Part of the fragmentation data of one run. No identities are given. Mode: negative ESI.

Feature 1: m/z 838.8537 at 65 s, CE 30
m/z Intensity
226.9656 999
158.9777 459
112.9847 417
294.9528 323
248.9594 91
227.9681 65
142.9959 59
180.9738 52
412.8826 45
362.9451 32

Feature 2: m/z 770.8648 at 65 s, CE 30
m/z Intensity
226.9656 999
158.9778 562
112.9847 347
294.9532 224
227.9686 88
142.9957 73
248.9587 60
180.9715 53
412.8826 37
362.9386 35
520.8001 33

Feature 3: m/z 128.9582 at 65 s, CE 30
m/z Intensity
84.5992 999
104.0467 997
78.2514 983
59.2194 962
93.3803 959
97.9484 933
89.3340 916

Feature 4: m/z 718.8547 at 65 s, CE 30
m/z Intensity
112.9847 999
446.8481 936
378.8547 398
174.9555 359
242.9447 318
226.9657 246
158.9776 206
514.8320 120
532.7952 112
712.7767 97
75.0074 59
180.9715 51
142.9959 45
452.8126 45
644.7973 43
662.8083 40
310.9302 38
596.7253 30

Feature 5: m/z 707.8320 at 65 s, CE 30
m/z Intensity
112.9848 999
102.9552 265
96.9683 137
418.8510 127
78.9581 118
104.9526 115
522.7672 92
384.8212 92
690.6874 77
526.7579 77
94.9236 64
75.0074 63
650.6923 52
452.8126 44
72.9579 44
59.0452 44
508.7590 43
576.7376 42

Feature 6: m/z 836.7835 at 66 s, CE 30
m/z Intensity
92.9267 999
94.9235 541
102.9553 420
112.9845 330
78.9574 185
96.9683 172
104.9526 171
412.8826 124
830.1944 93
743.4418 77
568.3950 73
319.7457 71
759.4422 66
738.8297 65
228.7865 62
137.1816 60
175.0896 59

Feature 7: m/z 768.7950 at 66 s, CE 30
m/z Intensity
92.9266 999
94.9235 739
102.9550 473
104.9525 242
112.9848 236
78.9574 218
96.9683 199
650.6923 151
540.7333 128
154.9256 85
544.7751 72
628.7200 67
450.7905 65
323.2670 57
331.8583 49
110.0639 45

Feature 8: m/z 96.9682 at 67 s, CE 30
m/z Intensity
78.9574 999
96.9683 202

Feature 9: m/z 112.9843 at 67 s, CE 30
m/z Intensity
69.8562 999
68.9942 476
50.9791 168
87.7972 159
85.2322 157

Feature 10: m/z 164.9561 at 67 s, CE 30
m/z Intensity
96.9683 999
78.9574 131

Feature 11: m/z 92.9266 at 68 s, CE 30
m/z Intensity
92.9267 999
53.9081 10

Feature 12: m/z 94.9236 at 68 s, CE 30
m/z Intensity
94.9236 999
69.9454 65
79.3924 19
90.5263 13
52.7578 13

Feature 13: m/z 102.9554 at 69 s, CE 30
m/z Intensity
69.6688 999
74.9600 337
50.7870 228
72.7909 211
86.6292 198
50.3735 194
63.0130 170

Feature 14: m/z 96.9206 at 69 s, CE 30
m/z Intensity
78.9574 999
96.9204 199

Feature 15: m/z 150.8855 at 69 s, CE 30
m/z Intensity
92.9267 999

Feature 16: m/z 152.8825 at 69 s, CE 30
m/z Intensity
94.9236 999
92.9267 491

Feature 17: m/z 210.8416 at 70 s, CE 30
m/z Intensity
94.9236 999
92.9267 988
152.8826 32

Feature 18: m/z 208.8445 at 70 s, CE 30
m/z Intensity
92.9267 999

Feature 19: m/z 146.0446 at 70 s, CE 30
m/z Intensity
102.0544 999
128.0341 587
146.0443 497
114.0922 134
61.9200 118

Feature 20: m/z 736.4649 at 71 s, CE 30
m/z Intensity
92.9267 999
94.9236 757
268.8013 360
270.7984 196
266.8025 170
152.8832 141
210.8419 131
96.9201 111
150.8852 108
328.7551 72
326.7571 70
208.8443 62
432.7237 49
490.6867 41
212.8398 38
324.7662 34
444.6712 34
560.5971 32

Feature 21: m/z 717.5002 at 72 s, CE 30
m/z Intensity
92.9266 999
94.9235 497
432.7245 147
268.8005 146
270.7972 134
96.9204 109
490.6830 102
152.8828 98
266.8057 97
150.8853 92
210.8419 83
430.7241 79
208.8439 78
488.6824 59
272.7954 59
434.7199 50
212.8398 41
492.6721 38

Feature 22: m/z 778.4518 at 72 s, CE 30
m/z Intensity
92.9265 999
94.9235 608
150.8856 84
96.9203 82
268.8012 79
152.8829 69
492.6825 65
507.8243 61
565.7820 57
210.8423 53
490.6867 52
208.8443 51
266.8018 47
270.7979 32
488.6927 32
505.8329 31
430.7242 31
432.7237 30

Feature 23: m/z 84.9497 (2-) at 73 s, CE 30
m/z Intensity
84.9501 999
68.9546 46
69.8174 13

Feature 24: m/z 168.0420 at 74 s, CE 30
m/z Intensity
78.9574 999
100.0390 82
94.9235 59
96.9683 55

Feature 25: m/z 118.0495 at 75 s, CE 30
m/z Intensity
72.0075 999
74.0234 936
118.0495 516
66.0639 138

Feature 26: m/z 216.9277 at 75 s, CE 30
m/z Intensity
96.9683 999
78.9574 297
198.9184 109

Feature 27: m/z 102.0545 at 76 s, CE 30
m/z Intensity
102.0546 999
69.0938 35
63.0899 31
74.0669 30
59.0125 30

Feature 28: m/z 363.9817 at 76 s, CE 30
m/z Intensity
96.9683 999
198.9185 842
216.9267 373
146.0444 352
124.0056 323
78.9573 186
243.9675 63
266.0057 58
145.0600 50
217.0812 30

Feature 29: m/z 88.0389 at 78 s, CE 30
m/z Intensity
88.0388 999
71.8269 147
60.9915 101
59.5999 83
76.1271 78

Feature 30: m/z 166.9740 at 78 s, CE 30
m/z Intensity
78.9574 999
92.9267 37
132.8664 35
88.0388 33

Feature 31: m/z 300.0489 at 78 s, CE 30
m/z Intensity
78.9574 999
96.9682 196
300.0485 170
92.9266 56
180.9068 41
260.8902 40
102.0543 36
94.9236 30

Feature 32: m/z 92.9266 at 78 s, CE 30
m/z Intensity
92.9267 999
72.8687 19
76.3082 17
62.6168 14

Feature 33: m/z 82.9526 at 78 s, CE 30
m/z Intensity
82.9526 999
66.9581 50

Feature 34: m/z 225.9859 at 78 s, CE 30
m/z Intensity
168.0261 999
78.9574 165
225.9863 125
92.9267 119
94.9236 75
96.9683 44
168.9910 38
89.0226 38
105.0177 35

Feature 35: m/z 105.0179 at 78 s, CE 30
m/z Intensity
105.0179 999
72.9917 546
59.0125 194
75.0074 130

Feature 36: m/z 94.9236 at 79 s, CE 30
m/z Intensity
94.9236 999
71.3598 35
77.3771 16
58.5381 14

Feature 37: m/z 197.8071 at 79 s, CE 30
m/z Intensity
197.8081 999
162.8380 730
160.8403 263
78.9574 107

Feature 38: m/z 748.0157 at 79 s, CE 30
m/z Intensity
628.0621 999
402.0012 878
424.9734 535
585.0489 419
262.9098 418
92.9266 384
444.0037 374
495.0238 351
238.9119 307
322.9299 291
282.0363 250
94.9236 238
78.9574 194
240.9274 187
198.9183 155
96.9683 144
607.0330 142
513.0307 139

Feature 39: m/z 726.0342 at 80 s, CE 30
m/z Intensity
628.0610 999
402.0013 736
424.9743 537
585.0497 380
444.0036 375
92.9266 315
495.0238 298
94.9235 250
606.0688 240
384.9857 174
78.9575 155
198.9160 150
282.0395 150
312.9467 135
300.9478 107
629.0641 104
240.9279 101
513.0307 96

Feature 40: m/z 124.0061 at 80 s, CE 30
m/z Intensity
124.0056 999
79.9557 478
71.5287 125
115.6417 64
83.2609 61
77.3939 55
82.8081 49

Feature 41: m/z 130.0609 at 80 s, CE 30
m/z Intensity
88.0388 999
60.3603 261
75.3661 231

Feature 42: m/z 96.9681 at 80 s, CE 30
m/z Intensity
78.9574 999
96.9683 197

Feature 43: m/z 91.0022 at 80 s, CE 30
m/z Intensity
72.9916 999
72.1025 512
85.7624 374
86.2321 311

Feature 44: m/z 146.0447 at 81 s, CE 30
m/z Intensity
102.0543 999
128.0341 682
146.0439 572
87.0075 78

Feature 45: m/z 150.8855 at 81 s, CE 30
m/z Intensity
92.9267 999

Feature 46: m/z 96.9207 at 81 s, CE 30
m/z Intensity
78.9574 999

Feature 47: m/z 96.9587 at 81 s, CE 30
m/z Intensity
78.9574 999

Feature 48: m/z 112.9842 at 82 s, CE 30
m/z Intensity
68.9942 999
112.9837 62
71.5649 40

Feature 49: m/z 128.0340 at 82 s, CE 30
m/z Intensity
128.0344 999
71.6552 427
54.0828 210

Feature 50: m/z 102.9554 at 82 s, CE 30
m/z Intensity
72.0080 999
57.0333 919
56.2701 915
79.0080 831

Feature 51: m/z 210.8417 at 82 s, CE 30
m/z Intensity
94.9235 999
92.9266 936

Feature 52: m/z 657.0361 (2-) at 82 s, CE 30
m/z Intensity
628.0612 999
402.0014 709
539.0663 498
300.0488 446
262.9096 440
94.9235 406
92.9265 359
585.0476 350
444.0137 341
650.0291 337
424.9753 320
607.0208 316
282.0401 309
158.9247 295
238.9104 274
322.9307 223
96.9682 221
176.9346 212

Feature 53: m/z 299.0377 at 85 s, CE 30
m/z Intensity
221.0606 999
124.0067 921
195.0430 240
299.0357 148
78.9574 40
222.0619 35

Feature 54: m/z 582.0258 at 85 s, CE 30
m/z Intensity
448.0065 999
312.9524 633
346.0536 407
426.0227 393
429.9952 388
78.9572 272
134.0464 208
158.9247 188
328.0433 179
449.0064 97
294.9383 85
133.0132 82
198.9181 70
408.0154 68
211.0017 55
96.9683 35
430.9957 33

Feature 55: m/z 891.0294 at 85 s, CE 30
m/z Intensity
426.0233 999
158.9245 669
442.0148 402
445.9909 381
134.0464 379
328.0434 373
78.9572 260
344.0416 220
408.0154 214
429.9934 176
150.0417 144
543.9679 112
424.0104 111
70.8915 83
427.0260 79
272.9579 75
346.0540 69
133.0134 61

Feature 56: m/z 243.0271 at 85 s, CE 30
m/z Intensity
78.9574 999
243.0272 332
96.9683 39

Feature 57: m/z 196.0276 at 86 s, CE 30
m/z Intensity
196.0285 999
124.0056 121
152.0010 110
96.9684 31
160.8404 28
78.9574 24
106.9793 23
79.9550 13
80.9640 11

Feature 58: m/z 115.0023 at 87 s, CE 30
m/z Intensity
71.0124 999
115.0015 129
112.9689 59
72.0538 58

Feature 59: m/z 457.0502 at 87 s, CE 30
m/z Intensity
323.0300 999
78.9575 456
96.9684 245
210.9996 133
280.0215 82
322.0458 58
176.9349 57
158.9249 53
324.0334 40
133.0135 35
138.9793 31

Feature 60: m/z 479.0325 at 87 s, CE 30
m/z Intensity
323.0295 999
133.0133 683
78.9573 384
96.9681 260
302.0054 245
211.0016 155
115.0026 101
345.0123 100
280.0211 97
324.0349 50
113.0233 43
150.9788 32
138.9791 30

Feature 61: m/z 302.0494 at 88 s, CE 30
m/z Intensity
133.0133 999
115.0026 149
78.9574 94
96.9684 87
110.0234 44
134.0172 37
146.0443 33
92.9267 30

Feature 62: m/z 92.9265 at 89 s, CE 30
m/z Intensity
92.9267 999
70.1099 76
60.8063 12
58.2477 11

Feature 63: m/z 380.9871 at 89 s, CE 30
m/z Intensity
323.0300 999
302.0056 469
96.9684 400
78.9574 377
210.9993 155
345.0120 152
280.0220 99
324.0287 67
190.9714 56
138.9792 52
146.0443 51
111.0185 43
192.9905 39
164.0350 32
160.9603 31
204.0034 31

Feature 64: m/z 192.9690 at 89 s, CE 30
m/z Intensity
133.0134 999
115.0027 140
134.0157 111
135.0178 41

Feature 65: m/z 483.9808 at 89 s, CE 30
m/z Intensity
448.0070 999
312.9525 795
158.9247 579
429.9956 442
78.9572 305
150.0225 274
346.0547 257
384.9823 112
294.9383 108
426.0238 100
272.9576 95
306.0786 86
402.9973 78
424.9831 77
211.0022 75
134.0467 74
176.9346 59
328.0439 53

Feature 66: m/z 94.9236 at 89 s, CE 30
m/z Intensity
94.9236 999
71.4519 31
63.8477 15
69.0100 13
56.9896 13
75.4947 12

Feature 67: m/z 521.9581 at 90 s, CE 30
m/z Intensity
485.9790 999
158.9249 717
366.0207 463
312.9526 446
384.0335 405
78.9573 378
464.0010 205
402.9974 180
176.9346 174
92.9267 158
424.0042 153
448.0073 145
94.9236 135
344.0418 112
272.9536 95
467.9700 94
150.0418 90
323.0301 85

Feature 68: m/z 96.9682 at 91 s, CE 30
m/z Intensity
78.9574 999

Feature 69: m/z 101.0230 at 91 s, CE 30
m/z Intensity
73.0283 999
71.0123 734
57.0333 712
66.0725 541
59.0125 502
75.0814 477

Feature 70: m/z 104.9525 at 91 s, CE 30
m/z Intensity
72.9917 999
75.0075 299
59.0125 192

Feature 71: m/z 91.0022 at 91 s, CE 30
m/z Intensity
71.8269 999
72.9916 681
71.1367 579
57.8930 538

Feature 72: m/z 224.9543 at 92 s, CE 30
m/z Intensity
166.9958 999
128.9712 60
224.9554 53
168.0260 36
130.9865 32

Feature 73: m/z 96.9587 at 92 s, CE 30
m/z Intensity
78.9574 999
96.9584 300

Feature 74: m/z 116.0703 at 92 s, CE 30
m/z Intensity
116.0699 999
73.0283 450
74.0233 189
103.9331 73
69.8972 70

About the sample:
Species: Homo sapiens
Mass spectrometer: Agilent 6545 QTOF
Preparation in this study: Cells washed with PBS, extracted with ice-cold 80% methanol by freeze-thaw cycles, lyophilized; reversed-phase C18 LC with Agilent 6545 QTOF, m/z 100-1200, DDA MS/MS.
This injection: material: breast cancer cells; extract: 80% methanol; genotype: control (empty vector); strain: MDA-MB-231; chromatography: Reversed phase; Agilent InfityLab Poroshell 120 SB-C18 (100 x 2.1mm, 2.7um)
Dataset: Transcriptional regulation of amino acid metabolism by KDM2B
